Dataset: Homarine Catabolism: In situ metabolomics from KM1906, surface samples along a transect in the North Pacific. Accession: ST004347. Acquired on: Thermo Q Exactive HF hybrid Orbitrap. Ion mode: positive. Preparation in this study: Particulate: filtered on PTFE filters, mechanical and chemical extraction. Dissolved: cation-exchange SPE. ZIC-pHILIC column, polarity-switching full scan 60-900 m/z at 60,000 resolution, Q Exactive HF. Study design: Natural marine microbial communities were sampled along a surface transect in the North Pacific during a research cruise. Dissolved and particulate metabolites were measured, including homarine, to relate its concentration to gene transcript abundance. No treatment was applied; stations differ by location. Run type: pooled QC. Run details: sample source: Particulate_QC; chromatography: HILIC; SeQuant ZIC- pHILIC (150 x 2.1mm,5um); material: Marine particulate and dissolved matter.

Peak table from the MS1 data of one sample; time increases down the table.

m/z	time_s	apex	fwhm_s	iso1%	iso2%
89.060	734	4.1e4	11	-	-
101.028	734	3.6e4	13	-	-
116.989	735	3.9e4	28	-	-
111.069	735	3.6e4	24	-	-
160.023	735	3.6e4	62	-	-
120.033	735	3.4e4	34	-	-
197.041	736	7.9e4	17	-	-
249.091	736	5.7e4	14	-	-
93.041	736	5.3e4	18	-	-
199.169	736	4.2e4	111	-	-
84.064	736	3.8e4	85	-	-
370.992	736	3.6e4	6	-	-
60.067	736	3.5e4	18	-	-
132.102	736	8.1e4	58	-	-
238.067	736	6.7e4	11	-	-
107.071	736	4.7e4	76	-	-
176.139	736	3.8e4	20	-	-
260.009	736	3.7e4	28	-	-
178.123	736	3.2e4	13	-	-
142.048	737	4.1e4	21	-	-
329.965	737	4.1e4	9	-	-
208.128	737	3.5e4	54	-	-
286.148	738	5.4e4	15	-	-
500.950	738	3.9e4	10	-	-
685.260	738	3.8e4	24	-	-
180.073	738	3.8e4	6	-	-
278.048	738	3.4e4	8	-	-
88.040	739	6.6e4	18	-	-
265.080	739	5.9e4	19	-	-
325.113	739	5.1e4	18	-	-
106.038	739	3.9e4	13	-	-
496.918	740	3.7e4	23	-	-
234.186	740	3.2e4	8	-	-
412.948	740	3.2e4	15	-	-
102.536	740	3.0e4	9	-	-
138.055	741	1.4e5	18	-	-
97.085	741	5.7e4	10	-	-
228.232	741	4.1e4	87	-	-
185.077	742	1.0e5	22	-	-
312.041	742	8.5e4	74	-	-
308.064	742	5.1e4	18	-	-
276.119	742	4.7e4	13	-	-
144.139	742	3.5e4	22	-	-
197.995	742	3.2e4	6	-	-
205.082	742	3.1e4	5	-	-
101.026	743	1.4e5	7	-	-
247.129	743	6.5e4	12	-	-
248.170	743	4.2e4	31	-	-
200.994	743	3.7e4	39	-	-
267.977	743	3.4e4	11	-	-
112.051	744	1.3e5	23	-	-
176.067	745	6.0e4	10	-	-
275.135	746	7.1e4	13	-	-
156.138	746	6.2e4	86	-	-
181.012	747	4.8e4	39	-	-
262.050	747	4.3e4	71	-	-
223.057	747	3.9e4	11	-	-
231.098	747	3.6e4	16	-	-
229.079	747	3.3e4	12	-	-
182.058	747	3.1e4	6	-	-
371.187	748	1.8e5	12	-	-
434.138	748	6.8e4	12	-	-
217.089	748	5.9e4	47	-	-
202.033	748	3.8e4	11	-	-
226.047	748	3.4e4	12	-	-
171.138	748	3.0e4	41	-	-
318.060	749	5.0e4	10	-	-
227.246	749	4.7e4	16	-	-
216.094	749	3.5e4	7	-	-
479.126	749	3.2e4	5	-	-
310.045	749	3.1e4	20	-	-
119.090	750	7.1e4	134	-	-
121.076	750	3.6e4	63	-	-
243.060	750	3.6e4	10	-	-
236.017	750	3.3e4	28	-	-
376.143	750	3.0e4	6	-	-
227.082	751	1.9e5	14	-	-
377.146	751	1.3e5	11	-	-
186.055	751	8.0e4	14	-	-
267.062	751	5.2e4	12	-	-
101.028	751	5.1e4	18	-	-
395.144	751	4.2e4	10	-	-
260.053	751	3.6e4	9	-	-
377.134	751	3.3e4	13	-	-
141.014	751	3.1e4	23	-	-
684.257	752	9.3e4	29	-	-
233.113	752	6.7e4	27	-	-
204.066	752	5.8e4	12	-	-
337.153	752	5.2e4	11	-	-
140.067	752	3.6e4	42	-	-
374.195	752	3.2e4	11	-	-
173.021	753	1.0e5	24	-	-
126.035	753	4.1e4	46	-	-
98.985	754	1.6e5	30	-	-
201.035	754	1.4e5	25	-	-
355.935	754	4.2e4	43	-	-
140.011	754	3.5e4	23	-	-
98.978	755	3.2e4	38	-	-
501.914	755	3.1e4	6	-	-
105.034	755	3.1e4	5	-	-
